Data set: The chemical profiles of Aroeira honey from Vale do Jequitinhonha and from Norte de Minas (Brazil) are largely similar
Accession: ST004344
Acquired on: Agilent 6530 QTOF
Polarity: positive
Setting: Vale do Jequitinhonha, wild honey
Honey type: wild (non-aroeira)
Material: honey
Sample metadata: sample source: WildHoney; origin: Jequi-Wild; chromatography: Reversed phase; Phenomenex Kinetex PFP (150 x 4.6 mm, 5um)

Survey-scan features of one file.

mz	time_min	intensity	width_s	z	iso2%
121.051	1.18	4.6e4	8	1	-
106.066	1.20	6.5e3	3	-	-
391.284	1.20	5.4e3	42	-	-
279.159	1.20	3.3e3	17	1	-
106.065	1.39	7.6e3	3	-	-
122.097	1.39	3.7e3	3	-	-
138.964	1.47	3.9e3	18	-	-
122.097	1.52	3.7e3	3	-	-
149.023	1.53	1.2e5	5	1	1
301.142	1.53	3.4e4	4	1	4
106.066	1.53	8.4e3	3	1	-
121.030	1.53	4.9e3	5	-	-
922.010	1.53	4.7e4	8	1	3
161.060	1.53	3.8e3	31	-	-
381.145	1.75	5.1e3	62	-	-
106.065	1.86	8.7e3	3	1	-
149.024	1.87	8.8e4	6	1	1
301.142	1.87	2.9e4	5	1	3
121.029	1.87	4.1e3	7	-	-
242.944	1.97	4.9e3	64	-	-
106.066	2.01	6.5e3	4	-	-
110.009	2.09	1.2e4	4	-	-
120.954	2.09	5.5e3	6	-	-
182.902	2.10	2.0e4	3	1	-
169.894	2.10	1.3e4	4	-	-
136.931	2.10	1.3e4	8	-	-
118.920	2.10	1.1e4	5	-	-
413.266	2.10	5.9e3	64	-	-
172.873	2.10	4.9e3	4	-	-
181.903	2.10	3.7e3	4	-	-
180.902	2.10	3.5e3	3	-	-
106.065	2.15	6.2e3	4	-	-
116.976	2.17	6.4e3	63	-	-
959.966	2.22	1.3e4	7	1	11
264.845	2.23	4.5e3	4	-	-
122.925	2.24	2.0e4	3	-	-
112.896	2.24	1.6e4	4	-	-
290.848	2.24	9.4e3	3	-	-
114.893	2.24	7.9e3	4	-	-
206.886	2.24	6.8e3	2	-	-
274.873	2.24	6.6e3	2	-	-
212.852	2.25	3.9e3	4	-	-
280.819	2.25	3.8e3	2	-	-
429.241	2.27	1.4e4	6	1	11
202.070	2.28	3.8e3	3	-	-
380.096	2.28	5.6e4	2	1	10
364.122	2.28	2.2e4	3	1	-
162.077	2.28	8.2e3	4	1	-
175.119	2.29	5.1e3	4	-	-
288.108	2.29	3.5e3	3	-	-
342.140	2.30	1.7e5	3	1	3
324.129	2.30	5.6e4	3	1	-
306.119	2.30	3.0e4	3	1	-
317.115	2.30	6.8e3	8	-	-
106.065	2.30	6.7e3	3	1	-
116.976	2.30	6.2e3	6	-	-
110.071	2.30	3.4e3	9	-	-
206.103	2.31	3.8e4	4	1	-
301.142	2.31	2.5e4	4	1	-
318.130	2.31	9.0e3	7	1	-
224.113	2.31	4.5e3	3	-	-
300.120	2.31	3.7e3	8	-	-
149.024	2.32	4.7e4	6	1	-
922.010	2.32	1.8e4	6	1	5
504.192	2.32	9.5e3	7	1	6
118.919	2.32	3.5e3	5	-	-
121.051	2.33	7.5e3	6	-	-
188.092	2.33	4.9e3	5	-	-
136.932	2.34	4.6e3	6	-	-
265.024	2.36	1.3e4	3	-	-
445.086	2.36	7.3e3	3	-	-
251.035	2.36	3.5e3	3	-	-
219.018	2.37	1.6e4	4	-	-
385.092	2.37	1.6e4	4	1	-
415.053	2.37	6.4e3	2	-	-
169.008	2.37	4.3e3	2	-	-
413.267	2.37	3.7e3	8	1	-
280.995	2.37	3.7e3	3	-	-
266.160	2.38	1.2e5	3	1	2
337.172	2.38	1.2e4	7	1	-
154.134	2.38	1.1e4	3	1	-
270.967	2.38	8.4e3	5	-	-
435.057	2.38	8.4e3	4	-	-
332.146	2.38	7.6e3	3	1	-
290.077	2.38	6.7e3	3	-	-
174.076	2.38	5.7e3	4	-	-
451.031	2.38	5.3e3	3	-	-
279.039	2.38	5.1e3	3	-	-
198.124	2.38	4.7e3	4	-	-
471.184	2.38	4.6e3	4	1	-
189.135	2.38	4.2e3	3	-	-
274.092	2.38	3.8e3	4	-	-
234.098	2.39	9.4e4	4	1	-
308.135	2.39	3.4e4	4	-	-
252.108	2.39	1.4e4	4	1	-
216.087	2.39	9.2e3	7	1	-
295.012	2.39	7.8e3	3	-	-
414.161	2.39	7.4e3	4	1	-
428.176	2.39	7.3e3	4	1	-
265.050	2.39	6.1e3	3	-	-
290.124	2.39	5.3e3	6	-	-
381.144	2.39	3.7e3	7	-	-
272.965	2.39	3.5e3	5	-	-
187.019	2.39	3.4e3	4	-	-
200.045	2.39	4.4e4	6	2	-
316.101	2.39	3.8e4	3	1	-
174.969	2.39	1.8e4	3	1	12
143.019	2.39	1.3e4	3	1	-
145.009	2.39	6.7e3	3	-	-
157.008	2.39	6.1e3	3	-	-
332.075	2.39	5.9e3	3	-	-
234.990	2.39	5.8e3	5	-	-
201.007	2.39	5.4e3	8	-	-
186.969	2.39	5.1e3	3	-	-
114.948	2.39	4.6e3	3	-	-
307.061	2.39	4.6e3	3	-	-
247.039	2.39	4.3e3	3	-	-
494.198	2.39	4.2e3	3	1	-
216.979	2.39	4.2e3	4	-	-
325.072	2.39	3.9e3	3	-	-
130.050	2.40	5.7e4	3	1	-
158.996	2.40	2.1e4	5	1	-
250.093	2.40	2.0e4	4	1	-
263.072	2.40	9.3e3	2	-	-
232.082	2.40	6.1e3	3	-	-
102.056	2.40	4.4e3	3	-	-
203.053	2.41	2.3e5	6	1	-
362.098	2.41	1.5e5	3	2	-
281.071	2.41	4.0e4	8	2	-
533.156	2.41	3.8e4	3	2	-
370.091	2.41	2.8e4	2	2	-
443.124	2.41	2.5e4	2	2	-
258.098	2.41	2.1e4	4	-	-
210.076	2.41	1.7e4	4	-	-
371.100	2.41	1.6e4	2	-	-
354.108	2.41	1.2e4	2	2	-
541.150	2.41	1.2e4	2	1	-
614.183	2.41	6.1e3	2	-	-
709.198	2.41	6.0e3	2	1	-
321.049	2.41	5.2e3	4	-	-
383.112	2.41	4.9e3	6	-	-
133.062	2.41	4.2e3	9	-	-
547.144	2.41	4.1e3	3	-	-
187.078	2.41	3.7e3	4	-	-
261.029	2.41	3.3e3	6	-	-
259.093	2.42	4.7e4	3	-	-
277.104	2.42	2.6e4	3	-	-
211.073	2.42	9.4e3	3	-	-
132.066	2.42	7.6e3	5	-	-
144.066	2.42	4.8e3	11	-	-
191.541	2.42	4.7e3	8	-	-
704.213	2.42	4.4e3	2	-	-
452.128	2.42	4.0e3	2	-	-
541.651	2.42	3.8e3	2	-	-
170.034	2.43	4.7e3	6	-	-
270.064	2.43	3.8e3	3	-	-
161.028	2.44	4.5e3	7	-	-
182.035	2.45	9.0e3	6	-	-
294.119	2.45	8.6e4	4	-	-
312.130	2.45	7.0e4	4	1	3
191.039	2.45	2.8e4	8	-	-
276.108	2.45	1.5e4	6	-	-
329.085	2.45	9.3e3	5	1	-
182.997	2.45	4.0e3	5	-	-
104.108	2.46	2.5e5	3	1	-
509.149	2.46	1.5e5	5	1	5
248.113	2.46	2.4e4	8	1	-
525.123	2.46	1.6e4	5	1	-
266.124	2.46	1.0e4	8	1	-
491.138	2.46	5.8e3	7	-	-
176.091	2.46	4.8e3	4	-	-
489.100	2.46	4.2e3	5	-	-
148.060	2.46	3.9e3	3	-	-
263.060	2.46	3.7e3	4	2	-
347.096	2.47	2.3e5	5	1	3
342.140	2.47	2.5e4	5	-	-
363.071	2.47	2.4e4	5	-	-
272.067	2.47	1.9e4	4	2	-
353.093	2.47	1.0e4	4	2	-
110.976	2.47	8.6e3	6	-	-
468.172	2.47	6.9e3	4	1	-
204.087	2.47	6.1e3	5	-	-
635.180	2.47	5.7e3	6	1	-
364.079	2.47	4.3e3	3	-	-
155.027	2.47	4.2e3	5	-	-
311.075	2.47	4.0e3	4	-	-
605.176	2.47	3.8e3	4	-	-
473.127	2.48	2.6e4	4	1	7
309.131	2.48	1.5e4	5	1	-
291.119	2.48	1.4e4	7	1	-
273.108	2.48	1.1e4	6	-	-
123.044	2.48	1.0e4	5	1	-
170.997	2.48	8.6e3	5	-	-
524.151	2.48	8.6e3	4	-	-
151.039	2.48	8.5e3	6	-	-
177.055	2.48	5.7e3	5	1	-
163.039	2.48	5.6e3	5	-	-
247.083	2.48	5.6e3	6	-	-
107.050	2.48	4.8e3	5	-	-
137.022	2.48	3.6e3	5	-	-
101.024	2.48	3.6e3	5	-	-
515.145	2.48	3.6e3	4	2	-
115.039	2.49	1.6e4	5	1	-
325.114	2.49	1.3e4	6	1	-
235.061	2.49	1.1e4	4	1	-
223.061	2.49	1.1e4	5	1	-
193.050	2.49	9.0e3	6	1	-
165.055	2.49	8.9e3	5	1	-
135.044	2.49	6.3e3	6	-	-
225.079	2.49	6.0e3	5	-	-
125.024	2.49	5.2e3	6	-	-
379.104	2.49	5.0e3	4	-	-
153.055	2.49	4.8e3	5	-	-
195.066	2.49	4.5e3	5	-	-
403.125	2.49	4.2e3	4	1	-
127.039	2.50	1.3e5	5	1	-
433.135	2.50	7.2e4	4	1	7
145.050	2.50	5.3e4	5	1	10
109.029	2.50	5.2e4	7	1	-
271.082	2.50	3.4e4	6	-	-
253.072	2.50	3.2e4	5	1	-
415.125	2.50	2.9e4	4	1	7
289.092	2.50	2.6e4	5	1	-
241.071	2.50	1.9e4	6	1	-
504.193	2.50	1.7e4	7	1	-
595.188	2.50	1.5e4	4	1	-
451.145	2.50	1.4e4	4	1	-
181.050	2.50	1.3e4	5	-	-
111.045	2.50	1.1e4	6	-	-
199.061	2.50	8.7e3	7	-	-
162.076	2.50	8.3e3	4	-	-
229.071	2.50	8.2e3	5	1	-
139.039	2.50	8.1e3	5	-	-
739.228	2.50	7.8e3	5	1	16
397.113	2.50	7.6e3	4	1	-
163.060	2.50	7.5e3	6	-	-
207.066	2.50	7.4e3	5	-	-
246.098	2.50	7.4e3	5	-	-
474.182	2.50	6.5e3	6	-	-
149.060	2.50	6.2e3	5	-	-
307.103	2.50	6.0e3	9	-	-
169.050	2.50	5.9e3	7	-	-
567.193	2.50	5.8e3	4	1	-
757.241	2.50	5.2e3	4	1	-
137.060	2.50	5.1e3	5	-	-
189.055	2.50	4.5e3	4	-	-
343.143	2.50	4.3e3	5	-	-
161.061	2.50	3.9e3	4	-	-
901.283	2.50	3.6e3	4	1	-
119.050	2.50	3.6e3	5	-	-
121.029	2.50	3.5e3	5	-	-
264.108	2.50	2.9e4	5	1	-
577.177	2.50	2.1e4	4	1	9
360.151	2.50	1.9e4	5	1	-
132.102	2.50	1.5e4	4	1	-
363.099	2.50	9.7e3	3	-	-
211.061	2.50	8.6e3	4	-	-
282.119	2.50	5.8e3	5	-	-
729.246	2.50	3.7e3	4	1	-
113.024	2.50	3.3e3	4	-	-
179.070	2.50	3.3e3	5	-	-
666.245	2.52	4.0e3	8	-	-
707.221	2.53	1.1e4	4	1	-
687.178	2.53	3.6e3	6	1	-
116.107	2.53	3.4e3	3	-	-
146.082	2.54	7.1e5	4	1	1
128.071	2.54	7.0e4	4	1	-
671.201	2.54	4.6e4	8	1	10
101.079	2.54	2.0e4	4	-	-
833.254	2.54	1.5e4	6	1	14
995.307	2.54	8.0e3	5	1	22
1157.358	2.54	3.4e3	5	1	35
102.082	2.54	3.4e3	5	-	-
162.113	2.55	4.6e4	3	1	-
381.080	2.56	1.1e5	10	1	11
278.124	2.56	1.7e4	5	1	-
260.114	2.56	6.5e3	4	-	-
1013.316	2.56	3.6e3	6	1	36
202.071	2.56	3.5e3	4	-	-
365.108	2.57	1.2e6	20	1	4
689.211	2.57	3.2e4	7	1	11
292.087	2.57	1.5e4	3	-	-
328.107	2.57	1.3e4	4	-	-
244.065	2.57	9.1e3	3	-	-
851.265	2.57	8.9e3	6	1	-
310.097	2.57	6.9e3	3	-	-
180.087	2.57	4.3e3	4	-	-
232.124	2.57	3.5e3	9	-	-
428.176	2.57	3.3e3	5	-	-
258.111	2.58	2.0e4	4	1	-
335.095	2.58	1.3e4	4	1	-
709.198	2.58	4.4e3	8	-	-
374.166	2.58	3.6e3	7	-	-
522.205	2.58	3.4e3	6	1	-
160.097	2.59	2.6e5	3	1	-
605.177	2.59	7.6e3	5	2	-
857.261	2.59	7.2e3	5	2	-
114.091	2.59	5.4e3	4	-	-
938.286	2.59	4.1e3	5	2	-
280.104	2.59	3.8e3	4	-	-
767.229	2.59	3.3e3	5	2	-
354.107	2.60	9.1e3	11	2	-
614.181	2.60	8.6e3	10	2	-
370.084	2.60	8.4e3	10	1	12
148.096	2.60	8.1e3	3	-	-
532.138	2.60	4.4e3	5	2	-
686.202	2.60	4.1e3	5	2	-
277.176	2.61	5.0e3	2	-	-
1028.317	2.61	4.6e3	5	2	-
118.087	2.61	9.6e5	4	1	1
443.124	2.61	3.8e4	11	2	-
235.166	2.61	1.9e4	3	1	-
776.233	2.61	1.2e4	6	2	-
695.207	2.61	9.4e3	7	2	-
451.111	2.61	6.3e3	11	1	-
784.222	2.61	4.5e3	6	2	-
516.160	2.61	4.3e3	9	2	-
482.185	2.62	4.3e4	4	1	5
543.132	2.62	1.6e4	10	1	19
257.147	2.62	1.3e4	3	1	-
116.071	2.63	2.1e5	4	1	-
140.068	2.63	7.6e4	4	1	-
620.239	2.63	5.3e4	3	1	6
458.187	2.63	1.9e4	4	1	-
162.112	2.64	7.2e4	4	1	-
184.094	2.64	3.4e3	3	-	-
277.090	2.65	9.1e3	7	-	-
739.161	2.65	6.8e3	11	1	20
526.208	2.65	3.4e3	3	-	-
306.119	2.66	1.3e4	5	-	-
547.144	2.66	5.0e3	15	-	-
281.573	2.66	4.0e3	12	-	-
349.111	2.67	3.7e4	3	1	-
258.108	2.67	1.2e4	4	-	-
308.134	2.67	6.4e3	5	1	-
324.129	2.67	5.6e3	5	-	-
326.144	2.67	5.3e3	5	1	-
291.040	2.67	5.2e3	4	-	-
248.113	2.67	4.5e3	4	-	-
350.115	2.67	4.4e3	3	-	-
331.061	2.67	3.9e3	15	-	-
439.142	2.67	3.8e3	5	-	-
273.076	2.67	3.4e3	6	-	-
409.131	2.68	1.2e4	3	1	-
349.072	2.68	6.3e3	23	-	-
397.043	2.68	6.1e3	12	1	-
142.086	2.68	5.2e3	4	-	-
396.186	2.68	5.1e3	5	1	-
382.137	2.68	4.2e3	5	-	-
205.082	2.68	4.0e3	5	-	-
307.012	2.68	3.8e3	15	-	-
261.030	2.68	3.7e3	12	-	-
360.164	2.69	2.1e4	3	1	-
378.176	2.69	1.4e4	6	1	-
168.066	2.69	1.1e4	3	-	-
204.056	2.69	4.6e3	27	-	-
188.092	2.69	4.3e3	5	-	-
540.228	2.69	3.6e3	5	-	-
264.075	2.69	3.3e3	6	-	-
527.159	2.70	3.3e5	8	1	5
144.102	2.70	7.3e4	3	1	-
272.066	2.70	2.9e4	7	2	-
524.150	2.70	2.3e4	9	2	-
497.148	2.70	1.6e4	4	1	-
262.124	2.70	1.5e4	4	1	-
174.113	2.70	1.3e4	3	-	-
559.095	2.70	9.6e3	3	1	15
277.001	2.70	7.7e3	12	1	23
435.134	2.70	6.7e3	10	2	-
143.081	2.70	4.3e3	3	-	-
245.051	2.70	3.6e3	8	-	-
138.055	2.71	4.9e5	4	1	-
260.113	2.71	3.8e5	5	1	-
278.124	2.71	1.2e5	6	1	3
146.117	2.71	1.6e4	2	-	-
160.037	2.71	1.3e4	4	-	-
214.108	2.71	9.4e3	9	1	-
502.153	2.71	3.4e3	4	-	-
128.071	2.72	2.9e4	6	-	-
242.102	2.72	1.7e4	9	1	-
232.120	2.72	1.5e4	7	-	-
182.034	2.72	8.9e3	15	-	-
361.087	2.72	7.7e3	5	2	-
353.092	2.72	7.3e3	13	-	-
116.046	2.72	5.0e3	4	-	-
130.086	2.72	8.9e4	6	1	-
300.106	2.72	1.4e4	7	-	-
157.008	2.72	7.2e3	28	-	-
186.969	2.72	6.8e3	23	-	-
219.018	2.72	3.9e3	9	-	-
191.541	2.72	3.6e3	8	-	-
707.221	2.73	1.7e4	4	1	16
170.997	2.73	8.4e3	26	-	-
385.092	2.73	6.1e3	21	-	-
174.969	2.73	4.6e3	25	-	-
182.997	2.73	3.8e3	22	-	-
200.044	2.74	1.0e4	13	2	-
158.997	2.74	6.4e3	26	-	-
259.040	2.74	6.0e3	23	-	-
155.021	2.74	5.2e3	21	-	-
